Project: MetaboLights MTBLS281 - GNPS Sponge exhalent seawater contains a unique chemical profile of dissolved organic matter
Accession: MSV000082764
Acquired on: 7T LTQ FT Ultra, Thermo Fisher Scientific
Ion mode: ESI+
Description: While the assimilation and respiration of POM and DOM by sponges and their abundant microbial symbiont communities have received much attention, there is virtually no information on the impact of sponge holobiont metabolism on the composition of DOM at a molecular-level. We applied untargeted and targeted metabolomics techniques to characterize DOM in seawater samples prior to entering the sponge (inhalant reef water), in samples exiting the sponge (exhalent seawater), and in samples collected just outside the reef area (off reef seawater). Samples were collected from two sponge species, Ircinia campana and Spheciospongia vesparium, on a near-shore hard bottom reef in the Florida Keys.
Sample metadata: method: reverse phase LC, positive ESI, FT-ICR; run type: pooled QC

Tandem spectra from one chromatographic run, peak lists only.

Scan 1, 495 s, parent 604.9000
>20%: [560.263 586.179 587.176]
<20%: [488.196 525.232 542.243 543.178 550.622 558.213 559.143 561.215 568.221 569.109 573.249 574.302 576.340 585.513 588.097 595.050 595.620]

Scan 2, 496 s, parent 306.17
>20%: [260.125 262.161 288.104]
<20%: [206.204 216.172 217.125 218.279 232.035 244.128 246.207 247.120 261.124 263.051 269.962 274.135 278.236 287.176 289.106]

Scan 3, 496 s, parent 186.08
>20%: [125.938 144.009 168.012]
<20%: [59.948 97.986 111.998 126.942 137.990 139.998 141.877 158.064 171.013]

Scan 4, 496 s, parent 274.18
>20%: [256.067]
<20%: [174.184 200.140 214.076 216.064 228.073 229.156 230.065 232.039 242.103 246.048 257.038 259.115]

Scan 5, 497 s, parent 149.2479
>20%: [106.945 121.035 131.030 132.137]
<20%: [72.076 73.884 81.048 92.988 101.115 105.936 121.996 140.103]

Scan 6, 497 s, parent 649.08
>20%: [612.385 630.330 631.212]
<20%: [377.970 495.370 518.269 559.853 569.161 586.291 587.145 589.186 602.175 603.240 604.241 605.142 611.758 613.239 618.626 621.313 624.201 627.247 629.828 632.177 639.344 639.862 640.538]

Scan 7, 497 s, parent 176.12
>20%: [129.948 133.938 134.959 147.069 147.931 157.845 159.060 161.145]
<20%: [102.019 108.064 109.042 117.113 118.106 120.135 127.003 130.937 131.991 135.956 140.051 143.977]

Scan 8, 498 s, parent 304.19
>20%: [258.109 286.091]
<20%: [216.043 230.092 242.119 244.131 259.222 260.138 262.139 268.201 276.141 285.177 287.144]

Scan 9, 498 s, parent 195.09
>20%: [138.002 177.036]
<20%: [149.053 150.961 153.036 167.068 178.059]

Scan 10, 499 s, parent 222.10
>20%: [148.016 203.105 204.038]
<20%: [87.931 98.035 116.030 130.022 130.967 162.115 163.017 176.143 177.092 178.137 180.083 194.073 205.147]

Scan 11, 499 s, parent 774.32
>20%: [730.203 738.157 756.138]
<20%: [540.314 617.222 685.727 691.988 714.462 720.836 729.258 734.242 739.032 742.978 747.451 757.180]

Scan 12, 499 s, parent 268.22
>20%: [208.132 250.135]
<20%: [194.160 222.051 222.936 224.116 232.048 233.106 236.164 251.017]

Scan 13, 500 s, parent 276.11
>20%: [258.139]
<20%: [176.061 190.038 204.171 214.017 216.060 218.061 230.164 232.087 233.193 234.093 244.249 245.089 246.125 248.142 257.180 259.088]

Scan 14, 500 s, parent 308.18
>20%: [262.105 264.175 272.073 289.208 290.092]
<20%: [175.067 192.094 210.156 216.190 244.191 246.204 248.080 254.158 261.151 263.182 291.033]

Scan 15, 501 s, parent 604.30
>20%: [560.207 586.075 587.160]
<20%: [542.348 543.187 545.188 550.198 558.311 559.247 561.313 568.260 569.032 572.353 585.239 594.850 595.683]

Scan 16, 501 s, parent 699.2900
>20%: [655.262 680.673 681.258]
<20%: [281.919 482.393 525.405 553.196 571.304 581.327 610.104 625.562 628.233 637.158 639.197 645.262 653.398 656.128 662.990 669.199 678.218 679.959 682.241 690.283]

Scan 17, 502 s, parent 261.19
>20%: [156.088 157.096 218.137]
<20%: [219.066 243.043 246.060]

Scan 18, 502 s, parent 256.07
>20%: [87.953 129.940 148.029 148.987 149.981 162.036 164.025 237.088 238.090]
<20%: [113.974 115.968 131.004 131.935 144.008 146.012 162.991 164.871 165.967 169.970 171.068 172.035 181.966 210.150 212.033 220.135 221.047 228.164 239.069]

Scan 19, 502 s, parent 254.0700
>20%: [129.945 148.018 162.034]
<20%: [87.952 114.001 115.999 144.034 149.020 162.995 164.035 169.993 179.957 220.059 236.024 237.044]

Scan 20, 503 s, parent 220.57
>20%: [174.127 177.076 202.031 203.081]
<20%: [134.967 146.907 160.061 162.044 163.973 175.017 176.045 177.923 179.061 184.237 188.101 189.021 189.937 191.885 193.041 204.054 205.093]

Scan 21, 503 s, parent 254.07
>20%: [129.981 148.047 162.061]
<20%: [87.895 113.929 115.923 144.015 164.020 170.012 179.946 220.025 235.989]

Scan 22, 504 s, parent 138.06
>20%: [95.912 110.063 119.989]
<20%: [81.978 93.993 94.904 120.973]

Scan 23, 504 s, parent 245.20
>20%: [113.958 186.014 227.066 228.106]
<20%: [168.167 199.124 201.088 203.150 210.154 217.024]

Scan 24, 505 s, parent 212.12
>20%: [93.938 118.945 152.061 194.041 195.050]
<20%: [166.100 170.015 184.077]

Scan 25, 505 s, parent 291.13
>20%: [245.114 261.181 272.144 273.115]
<20%: [174.107 203.096 205.147 218.151 229.134 230.060 231.053 232.127 244.102 246.082 247.170 248.169 255.136 258.195 259.176 260.123 262.212 263.036 274.045 275.169]

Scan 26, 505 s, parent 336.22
>20%: [318.083]
<20%: [272.047 276.115 290.113 291.154 292.112 300.145 319.226]

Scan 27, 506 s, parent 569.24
>20%: [550.219 551.111 552.272]
<20%: [489.084 506.164 507.190 509.398 515.251 523.395 524.161 525.189 526.177 533.132 534.128 537.150 557.611 559.940]

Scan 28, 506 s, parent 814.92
>20%: [770.624 796.241 797.209]
<20%: [254.120 327.027 333.372 402.082 436.387 546.291 611.390 625.264 656.314 698.727 716.827 720.235 738.309 752.091 752.925 761.222 768.070 771.271 778.148 779.434 780.215 783.498 795.438 805.365 805.963]

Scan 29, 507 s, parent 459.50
>20%: [415.211 441.172 442.218]
<20%: [371.077 374.034 397.121 398.137 399.083 413.118 414.077 416.144 423.018 424.088 425.222 427.053 429.241 449.739]

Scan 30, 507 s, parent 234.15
>20%: [192.019 216.012]
<20%: [152.168 160.021 164.060 165.127 174.100 175.069 178.014 188.043 188.996 190.106 191.048 202.224 203.992 206.052 217.008 219.198]

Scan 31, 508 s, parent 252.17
>20%: [166.056 194.068 234.077]
<20%: [138.055 235.080]

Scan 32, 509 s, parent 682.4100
>20%: [664.086 665.148]
<20%: [463.057 488.211 594.443 602.068 620.304 621.313 622.338 628.290 631.446 636.196 637.070 638.218 639.191 646.222 646.963 650.329 652.432 659.952 666.154 672.894]

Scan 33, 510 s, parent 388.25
>20%: [370.252 371.162]
<20%: [328.203 342.129 344.245 352.200]

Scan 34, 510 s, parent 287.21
>20%: [257.079 269.091]
<20%: [241.076 243.138 259.056 270.065]

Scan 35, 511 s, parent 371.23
>20%: [132.997 176.999 283.085 327.127 352.277 353.108 354.128]
<20%: [195.077 220.929 239.253 265.026 291.161 309.101 310.133 311.144 325.170 326.299 328.214 334.156 335.127 336.367 343.241 361.905]

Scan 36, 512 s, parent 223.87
>20%: [128.047 204.970 206.059]
<20%: [148.052 148.965 149.957 163.041 164.055 164.984 167.998 177.006 178.041 178.983 180.048 180.934 181.926 192.014 195.066 196.066 206.897]

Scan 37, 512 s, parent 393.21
>20%: [375.193 376.181]
<20%: [216.085 300.109 303.193 331.228 332.011 333.227 335.204 347.289 348.172 349.217 357.161 358.088 361.181 363.181 383.688]

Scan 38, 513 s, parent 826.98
>20%: [782.120 783.112 792.059 808.225 809.161]
<20%: [604.943 614.273 623.142 698.254 734.234 745.068 760.063 763.449 764.557 766.643 776.467 779.099 790.223 791.325 795.636 796.163 805.446 806.040 810.815 812.056 815.708 816.889 817.445]

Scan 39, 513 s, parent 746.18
>20%: [727.189 728.093]
<20%: [463.078 483.893 515.347 641.242 654.397 666.178 684.168 685.418 701.225 702.268 709.213 710.062 711.053 714.287 729.068 736.935]

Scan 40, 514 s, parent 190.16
>20%: [119.966 120.984 133.967 148.047 161.998 171.966 172.969]
<20%: [107.091 143.972 146.106 147.061 149.045 154.185 161.096 167.009 175.109 176.130]

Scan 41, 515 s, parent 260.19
>20%: [156.025 218.142 242.074]
<20%: [201.023 216.195 232.097 243.108 260.190]

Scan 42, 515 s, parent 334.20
>20%: [316.189]
<20%: [220.179 234.165 260.115 270.065 272.114 274.228 288.148 290.215 298.127 302.089 306.154 317.107]

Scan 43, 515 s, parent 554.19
>20%: [535.233 536.222 537.189]
<20%: [467.014 480.296 507.248 508.204 509.313 510.259 518.211 519.017 522.150 524.141 544.778 545.584]

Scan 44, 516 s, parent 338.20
>20%: [320.185]
<20%: [264.117 276.197 278.131 279.043 292.201 293.041 294.198 302.074 303.136 306.209 310.110 319.202 321.067]

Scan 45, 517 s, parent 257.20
>20%: [156.028 198.142 239.119]
<20%: [83.893 114.068 144.032]

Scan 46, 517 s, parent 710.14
>20%: [665.344 674.179 691.270 692.221]
<20%: [512.790 519.915 521.902 592.280 595.173 604.388 619.785 629.096 630.013 647.210 648.273 650.388 656.066 663.820 666.260 675.044 687.495 693.186 700.718]

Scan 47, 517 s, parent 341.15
>20%: [99.996 296.051 323.103]
<20%: [278.125 279.119 280.167 282.170 295.111 297.123 305.058 309.059 313.223 322.177 324.073]

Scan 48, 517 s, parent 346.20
>20%: [328.148 329.082]
<20%: [215.110 230.091 248.237 260.239 272.253 274.272 282.171 284.183 285.336 286.210 287.096 300.275 301.083 302.305 303.283 310.116 311.065 318.112 327.230 337.009]

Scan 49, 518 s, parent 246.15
>20%: [215.040]
<20%: [228.064]

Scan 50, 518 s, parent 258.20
>20%: [156.110 198.115 239.090]
<20%: [114.019 144.042 157.083 199.067 240.155]

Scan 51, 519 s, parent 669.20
>20%: [625.123 633.155 650.211 651.091]
<20%: [506.348 536.959 589.018 593.217 597.123 605.153 606.328 607.215 622.940 624.171 632.384 634.200 637.070 652.091 659.894]
